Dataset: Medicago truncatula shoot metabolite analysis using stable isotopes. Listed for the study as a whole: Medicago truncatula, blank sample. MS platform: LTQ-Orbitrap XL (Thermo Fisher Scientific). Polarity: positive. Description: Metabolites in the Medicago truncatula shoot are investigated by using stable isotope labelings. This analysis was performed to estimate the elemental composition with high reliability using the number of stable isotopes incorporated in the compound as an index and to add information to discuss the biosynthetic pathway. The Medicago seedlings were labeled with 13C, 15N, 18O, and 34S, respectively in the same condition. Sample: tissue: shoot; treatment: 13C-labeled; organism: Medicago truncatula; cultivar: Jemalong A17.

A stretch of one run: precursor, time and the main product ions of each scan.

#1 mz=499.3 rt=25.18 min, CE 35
481.4 438
441.3 999
411.2 579
410.3 450
368.0 726
367.1 377
351.1 559
350.1 633
305.0 391
176.9 407

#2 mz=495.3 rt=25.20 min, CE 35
438.4 464
409.2 919
408.1 692
366.1 477
365.2 577
349.1 832
348.2 977
304.0 573
303.0 608
177.0 999

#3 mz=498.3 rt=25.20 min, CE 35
479.6 858
452.2 598
440.4 679
410.3 821
409.2 819
350.1 956
349.1 968
304.1 735
296.1 560
176.9 999

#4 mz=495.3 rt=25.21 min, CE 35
478.7 788
477.5 615
464.2 999
451.4 727
408.3 798
407.2 519
348.0 804
347.0 686
302.0 470
176.9 639

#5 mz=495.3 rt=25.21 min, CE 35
477.4 674
450.4 999
437.3 494
407.2 716
406.2 530
354.2 647
353.1 828
347.1 889
301.2 491
176.9 627

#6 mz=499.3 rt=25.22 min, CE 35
481.3 722
454.4 803
453.3 582
441.4 999
411.3 623
368.0 828
350.1 578
298.2 495
297.2 810
296.3 770

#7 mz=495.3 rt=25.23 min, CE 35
478.4 507
464.2 464
453.4 611
452.4 999
451.4 632
409.3 664
408.1 552
349.0 654
348.0 600
176.8 766

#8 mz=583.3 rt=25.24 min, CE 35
568.2 127
567.4 176
541.4 354
540.4 568
529.4 240
511.8 113
331.3 172
330.3 699
329.2 999
328.2 700

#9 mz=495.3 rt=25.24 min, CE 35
478.3 290
464.2 506
452.4 228
451.4 999
450.3 419
408.2 188
354.2 149
348.0 193
297.2 196
296.2 212

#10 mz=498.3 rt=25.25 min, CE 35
480.4 134
479.5 132
466.3 173
453.4 999
452.4 415
410.3 172
409.4 155
297.2 177
296.1 262
295.2 115

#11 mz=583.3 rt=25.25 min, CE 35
566.7 80
540.4 295
539.4 524
528.4 300
486.8 63
331.2 72
330.2 376
329.3 782
328.2 999
327.2 567

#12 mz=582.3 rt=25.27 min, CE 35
566.9 387
565.9 999
565.2 207
511.0 216
510.0 407
415.9 126
330.2 131
329.3 327
328.3 456
327.3 317

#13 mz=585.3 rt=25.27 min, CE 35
567.9 136
567.3 144
541.4 428
540.4 630
529.2 259
511.9 92
331.3 169
330.2 568
329.3 999
328.3 719

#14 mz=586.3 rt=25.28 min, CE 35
569.1 115
568.4 273
542.4 436
541.4 892
540.3 124
530.4 353
512.9 98
331.3 417
330.3 999
329.3 945

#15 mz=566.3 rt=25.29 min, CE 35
550.3 999
537.2 406
536.3 320
535.3 892
532.5 301
524.2 213
523.3 619
522.0 217
316.2 353
315.3 291

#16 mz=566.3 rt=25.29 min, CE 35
549.8 174
549.1 727
535.3 372
534.3 999
522.3 432
516.3 186
420.3 166
400.4 165
382.5 168
318.3 191

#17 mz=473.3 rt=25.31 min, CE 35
457.2 118
456.1 175
221.2 298
220.3 694
219.2 999
218.3 547
217.3 165
201.3 69
174.1 95
173.2 82

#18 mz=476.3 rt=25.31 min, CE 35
458.2 142
440.2 82
222.3 112
221.3 621
220.3 999
219.3 729
202.3 59
175.2 82
174.3 95
159.1 66

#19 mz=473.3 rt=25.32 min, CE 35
456.2 167
438.2 96
221.4 146
220.2 584
219.2 999
218.2 928
217.3 327
174.3 106
173.2 110
158.2 84

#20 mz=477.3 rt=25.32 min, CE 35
459.2 158
441.3 61
222.3 261
221.3 999
220.3 767
219.4 67
203.2 70
202.2 48
175.2 109
174.2 66

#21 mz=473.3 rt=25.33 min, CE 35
455.3 207
437.3 139
220.3 236
219.2 685
218.2 999
217.2 597
216.2 184
200.4 82
173.3 99
172.1 77

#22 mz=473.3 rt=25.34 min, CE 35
457.1 605
456.1 617
439.2 150
438.1 166
221.2 282
220.2 741
219.2 999
218.2 596
217.3 225
201.3 188

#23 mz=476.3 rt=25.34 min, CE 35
458.2 482
457.5 142
440.2 154
222.2 112
221.2 580
220.3 999
219.3 594
203.3 93
202.2 127
174.2 88

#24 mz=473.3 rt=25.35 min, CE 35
456.1 412
438.2 153
221.3 150
220.2 556
219.3 999
218.2 822
217.3 296
201.2 116
174.2 86
173.3 118

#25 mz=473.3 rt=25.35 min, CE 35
455.3 779
437.2 334
427.3 85
220.3 246
219.3 592
218.3 999
217.3 722
216.2 202
200.3 112
173.3 101

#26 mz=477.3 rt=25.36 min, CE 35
459.1 894
441.3 205
301.2 233
222.2 251
221.2 999
220.2 849
204.3 79
203.3 150
202.2 177
175.2 86

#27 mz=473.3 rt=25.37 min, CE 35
457.1 856
456.1 999
455.4 215
439.2 202
438.3 225
220.2 316
219.2 445
218.2 244
202.2 189
201.3 280

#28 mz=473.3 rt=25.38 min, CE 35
456.0 686
430.4 117
429.3 305
221.3 204
220.3 585
219.2 999
218.3 944
217.1 386
201.4 161
174.3 151

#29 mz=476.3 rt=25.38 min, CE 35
458.1 999
457.1 323
440.2 213
221.3 444
220.2 793
219.3 549
218.2 124
203.3 119
202.2 180
201.2 139

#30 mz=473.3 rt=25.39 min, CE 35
455.2 999
437.1 371
428.4 258
427.1 122
220.2 193
219.2 345
218.2 654
217.2 557
216.2 123
199.2 159

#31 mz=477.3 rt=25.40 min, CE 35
459.1 999
458.5 226
441.0 345
301.2 313
222.3 103
221.2 469
220.2 380
219.4 53
203.2 213
202.3 199

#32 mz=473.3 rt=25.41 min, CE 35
457.1 960
456.1 999
455.4 174
439.1 237
438.2 222
220.1 169
219.2 203
202.2 195
201.3 254
200.3 163

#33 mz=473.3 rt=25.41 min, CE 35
456.4 999
455.7 596
438.2 328
429.2 325
220.3 252
219.3 445
218.2 446
217.1 225
202.2 127
201.2 254

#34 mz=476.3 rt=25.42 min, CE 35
458.2 999
457.2 727
440.1 321
439.0 149
221.2 253
220.2 476
219.2 370
218.2 116
202.2 181
201.2 145

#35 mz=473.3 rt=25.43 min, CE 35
455.0 999
437.1 199
428.3 59
305.4 68
219.3 179
218.1 198
217.2 163
201.2 58
200.3 70
199.3 69

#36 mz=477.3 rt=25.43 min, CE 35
459.2 999
458.5 172
441.1 259
301.2 169
222.3 69
221.3 209
220.1 204
204.2 67
203.2 170
202.1 164

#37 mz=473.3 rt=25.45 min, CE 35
457.1 821
456.2 999
455.4 189
439.2 245
438.2 215
220.2 142
219.3 211
202.2 177
201.2 251
200.2 133

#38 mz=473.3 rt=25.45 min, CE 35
456.1 999
438.2 259
306.2 104
220.2 83
219.2 203
218.3 175
217.0 68
202.3 69
201.2 104
200.2 107

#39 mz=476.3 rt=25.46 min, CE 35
458.1 999
440.2 243
222.3 49
221.3 133
220.2 232
219.2 125
203.2 63
202.3 164
201.2 89

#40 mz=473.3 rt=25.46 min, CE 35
455.1 999
437.3 166
436.6 95
306.3 124
305.3 134
219.2 148
218.3 133
217.3 119
201.3 101
200.2 142

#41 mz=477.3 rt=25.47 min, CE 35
459.1 999
458.4 110
441.2 184
301.2 135
222.3 104
221.2 255
220.2 321
204.3 58
203.2 144
202.1 160

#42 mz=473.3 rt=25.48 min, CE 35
457.2 947
456.2 999
455.6 330
439.2 215
438.1 273
220.2 371
219.2 412
218.2 306
202.2 268
201.2 313

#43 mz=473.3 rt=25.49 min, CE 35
456.0 999
438.2 156
307.3 425
306.3 602
220.2 273
219.2 492
218.2 318
217.2 151
201.2 181
200.2 179

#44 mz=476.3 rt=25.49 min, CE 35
458.2 999
457.5 212
440.4 243
308.3 324
307.2 244
221.2 314
220.2 523
219.1 348
203.2 134
202.2 226

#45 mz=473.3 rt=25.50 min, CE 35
455.2 999
437.2 299
307.3 320
306.3 883
305.3 928
219.2 332
218.3 499
217.3 404
201.2 157
200.3 206

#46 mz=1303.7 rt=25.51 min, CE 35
1285.7 865
1282.9 422
1251.4 246
1151.9 369
1092.4 247
1040.9 714
928.3 262
853.3 999
804.5 317
754.6 542

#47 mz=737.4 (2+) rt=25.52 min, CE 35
918.6 199
917.6 184
715.8 208
476.5 408
475.5 327
468.9 186
468.0 773
467.1 999
466.1 544
399.0 225

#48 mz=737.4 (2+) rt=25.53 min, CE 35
917.6 255
572.1 251
477.0 359
476.3 321
475.5 336
468.4 467
467.8 558
467.2 999
466.2 497
399.5 287

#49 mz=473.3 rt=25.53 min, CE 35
457.2 406
308.3 308
307.4 999
306.3 411
221.2 184
220.2 433
219.2 578
218.2 193
202.3 138
201.2 129

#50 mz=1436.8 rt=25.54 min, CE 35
910.8 656
659.7 999

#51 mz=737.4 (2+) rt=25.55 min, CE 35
916.7 198
571.6 203
570.6 243
476.0 564
475.1 274
467.5 999
466.5 867
465.5 464
399.1 207
398.1 197

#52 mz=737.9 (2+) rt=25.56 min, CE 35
572.5 172
477.1 329
476.1 351
475.1 153
468.6 490
467.6 999
466.7 590
465.7 214
399.8 164
398.9 206

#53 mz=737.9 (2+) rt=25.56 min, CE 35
916.5 162
915.5 156
572.1 170
477.1 198
476.1 432
475.1 210
468.0 515
467.1 999
466.1 395
399.2 180

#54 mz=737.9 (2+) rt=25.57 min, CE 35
918.5 195
721.5 215
572.6 334
477.4 299
476.5 431
475.7 185
469.0 216
468.1 999
467.1 972
400.0 217

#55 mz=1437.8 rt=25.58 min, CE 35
1394.7 999
1257.6 363
1235.1 859
1156.5 596
1122.0 150
1101.5 385
1077.7 120
887.5 605
886.6 626
877.5 120

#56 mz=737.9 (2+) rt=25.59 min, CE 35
916.7 210
720.1 295
477.0 241
476.1 564
475.1 343
468.3 194
467.5 988
466.6 999
465.7 350
398.9 209

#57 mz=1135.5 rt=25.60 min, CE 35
988.6 547
840.9 361
665.1 727
647.4 247
631.2 176
519.0 642
501.5 197
500.8 292
473.3 999
455.2 395

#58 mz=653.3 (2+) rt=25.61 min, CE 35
1173.4 50
1027.5 346
895.4 999
787.2 51
635.4 72
587.2 126
572.1 54
514.3 73
448.2 55
394.0 130

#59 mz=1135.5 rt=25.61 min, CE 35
1118.3 330
1117.4 711
1090.5 292
1067.9 343
1044.9 999
1004.4 293
963.1 329
953.0 379
853.4 267
547.3 467

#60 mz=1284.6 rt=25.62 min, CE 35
1266.5 643
1265.4 365
1239.6 361
1168.5 999
1109.0 371
1080.3 458
1079.0 522
870.5 667
868.7 570
841.2 435

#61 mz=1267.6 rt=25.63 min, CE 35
1249.7 269
1236.0 572
1222.6 450
1219.6 623
1200.7 384
1192.9 999
1052.6 509
986.6 484
949.0 408
933.7 278

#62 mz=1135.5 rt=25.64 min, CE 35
1002.7 277
989.0 467
841.0 674
665.2 758
647.5 258
618.9 273
519.1 775
501.2 521
473.2 999
455.3 251

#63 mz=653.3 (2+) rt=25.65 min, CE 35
1173.2 59
1027.3 317
895.4 999
787.2 64
635.1 111
587.3 120
514.3 80
484.1 55
448.3 49
394.1 107

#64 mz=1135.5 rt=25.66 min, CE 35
1118.5 999
1104.0 626
1048.6 261
969.6 287
968.5 431
941.8 248
598.5 385
583.2 473
403.2 252
343.6 322

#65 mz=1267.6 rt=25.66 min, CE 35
1251.5 999
1249.7 407
1248.6 469
1211.8 772
1177.0 240
1134.7 296
1106.4 246
1097.6 250
874.6 364
641.2 318

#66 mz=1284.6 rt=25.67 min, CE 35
1266.2 375
1239.5 999
1233.4 164
1230.3 148
1207.4 135
1041.5 150
871.6 201
800.3 187
788.7 294
601.3 274

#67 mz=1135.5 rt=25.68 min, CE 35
1002.7 291
988.8 466
841.1 450
665.0 857
647.4 300
633.2 293
519.0 792
501.3 561
473.2 999
455.2 267

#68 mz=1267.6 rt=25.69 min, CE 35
1234.5 390
1222.8 999
1218.9 701
1171.2 469
1112.5 333
1109.6 415
849.4 400
783.4 394
717.5 500
595.3 329

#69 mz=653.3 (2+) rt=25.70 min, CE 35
1173.2 75
1027.3 413
895.3 999
787.4 72
635.4 107
634.5 63
607.4 60
587.2 176
514.2 55
394.1 108

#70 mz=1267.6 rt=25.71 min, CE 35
1249.7 999
1232.7 437
1204.5 526
1191.2 412
1101.3 442
986.5 373
943.2 360
770.1 442
711.2 404
572.2 365

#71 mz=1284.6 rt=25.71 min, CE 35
1239.8 638
1239.1 802
1161.2 505
1006.9 461
998.2 728
873.1 715
818.8 751
603.3 676
602.4 999
473.2 641

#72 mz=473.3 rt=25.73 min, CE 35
457.1 776
456.2 999
455.4 223
439.2 186
438.2 252
220.2 157
219.2 196
202.2 194
201.2 227
200.2 185

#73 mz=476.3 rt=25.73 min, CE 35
458.3 999
457.6 533
440.2 346
431.4 115
221.2 156
220.3 258
219.2 121
203.2 135
202.2 239
201.2 181

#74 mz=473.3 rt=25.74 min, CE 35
456.2 999
455.3 166
438.1 220
429.3 126
428.4 123
306.4 107
219.2 178
202.2 111
201.3 153
200.3 106

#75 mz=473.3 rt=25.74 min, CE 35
455.4 999
454.8 444
437.4 244
436.7 146
427.4 448
409.4 301
393.5 282
306.3 161
305.3 177
219.3 195

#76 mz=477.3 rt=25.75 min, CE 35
459.2 999
458.5 188
441.1 272
423.1 44
222.2 95
221.2 178
220.2 95
204.3 59
203.3 137
202.1 132

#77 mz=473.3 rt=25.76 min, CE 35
457.1 680
456.2 999
455.4 210
439.2 179
438.2 214
220.2 101
219.2 144
202.2 158
201.2 235
200.2 121

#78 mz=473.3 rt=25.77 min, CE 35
456.3 999
455.5 240
438.2 266
429.4 126
428.4 121
394.4 125
220.2 109
219.1 99
218.3 95
202.2 124

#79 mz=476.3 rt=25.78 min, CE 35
458.2 999
457.5 215
440.3 240
431.5 100
221.2 194
220.2 232
219.2 133
203.2 133
202.2 182
201.2 120

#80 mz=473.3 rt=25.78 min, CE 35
455.1 999
437.2 259
427.4 345
411.4 123
409.3 151
393.5 291
218.2 98
217.2 80
201.3 102
200.3 121

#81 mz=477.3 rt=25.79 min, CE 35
459.3 999
458.5 512
441.2 386
440.4 198
222.2 359
221.2 606
220.1 392
204.2 222
203.3 325
202.2 250

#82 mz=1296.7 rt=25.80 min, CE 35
1118.6 999
882.5 729
881.6 722
873.0 629
871.9 777
693.2 817
692.2 630
691.2 645
542.2 705
495.3 637

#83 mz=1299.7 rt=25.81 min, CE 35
1121.8 280
1119.7 999
1118.6 846
1117.8 457
1116.9 385
883.6 484
882.5 784
880.8 740
581.5 332
579.4 278

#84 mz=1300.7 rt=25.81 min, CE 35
1121.7 557
1120.6 726
1119.6 999
1118.9 585
884.6 414
883.6 440
882.5 643
881.5 373
581.4 247
580.5 396

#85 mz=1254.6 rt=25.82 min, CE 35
1209.2 981
1199.7 999
1157.5 410
1148.9 821
1137.5 561
1113.6 464
1040.4 532
813.3 515
579.2 561
496.9 434

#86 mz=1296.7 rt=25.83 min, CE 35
1117.6 321
1116.4 529
887.5 220
883.5 341
882.6 409
881.6 821
880.7 999
879.6 938
580.3 296
579.5 500

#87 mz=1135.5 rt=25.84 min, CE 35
988.8 795
840.8 661
676.7 318
665.2 999
647.3 401
619.1 362
519.1 950
501.5 340
473.3 939
455.2 546

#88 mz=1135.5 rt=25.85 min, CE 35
1118.0 610
1113.4 999
1104.4 601
1100.7 288
1086.5 612
1004.3 528
883.4 279
867.6 254
863.6 488
722.6 257

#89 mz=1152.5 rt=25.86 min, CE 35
1134.2 444
1125.7 526
1107.6 431
1106.3 999
1093.8 289
1088.6 462
966.3 394
941.0 355
733.7 318
727.5 417

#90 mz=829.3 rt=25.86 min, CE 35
466.3 226
465.3 349
464.2 258
368.2 269
367.2 452
366.1 399
285.2 577
284.2 999
283.2 881
282.2 392

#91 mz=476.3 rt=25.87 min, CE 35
460.2 676
459.4 194
442.3 528
223.2 455
222.2 999
221.1 618
205.2 199
204.2 325
203.2 173
186.2 211

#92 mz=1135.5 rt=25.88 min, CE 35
1002.8 202
988.9 613
840.9 423
664.9 999
647.5 272
631.0 225
518.9 672
501.1 531
473.2 870
455.3 338

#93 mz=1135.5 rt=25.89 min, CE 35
1118.7 282
1117.0 360
1113.3 999
1075.2 303
1051.6 450
569.0 369
535.6 319
450.4 540
439.3 520
419.3 495

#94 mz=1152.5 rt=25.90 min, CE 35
1133.5 191
1127.8 999
1106.4 300
1060.4 205
934.5 191
930.2 214
877.5 175
865.5 311
811.6 331
529.2 345

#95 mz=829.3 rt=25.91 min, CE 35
465.3 288
464.2 216
368.2 233
367.2 389
366.2 363
365.2 199
285.2 548
284.2 999
283.2 749
282.2 287

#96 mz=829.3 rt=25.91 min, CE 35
465.2 229
464.2 268
463.4 235
367.2 304
366.2 512
365.3 326
285.2 395
284.2 839
283.2 999
282.2 527

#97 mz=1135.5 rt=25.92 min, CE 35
988.8 520
840.8 534
694.6 481
665.0 999
648.8 236
647.3 402
519.0 826
501.2 381
473.3 912
455.2 283

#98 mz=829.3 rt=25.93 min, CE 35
466.2 221
465.3 297
464.3 267
368.2 279
367.2 440
366.1 377
285.2 633
284.2 999
283.2 724
282.2 331

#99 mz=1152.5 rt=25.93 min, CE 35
1134.6 749
1127.3 491
1124.4 999
1120.9 744
1108.6 458
1090.3 985
829.1 496
780.4 371
681.4 399
656.6 348

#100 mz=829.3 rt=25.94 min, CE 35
465.2 260
464.2 276
463.3 229
367.2 288
366.2 517
365.2 366
285.2 375
284.2 814
283.2 999
282.1 686
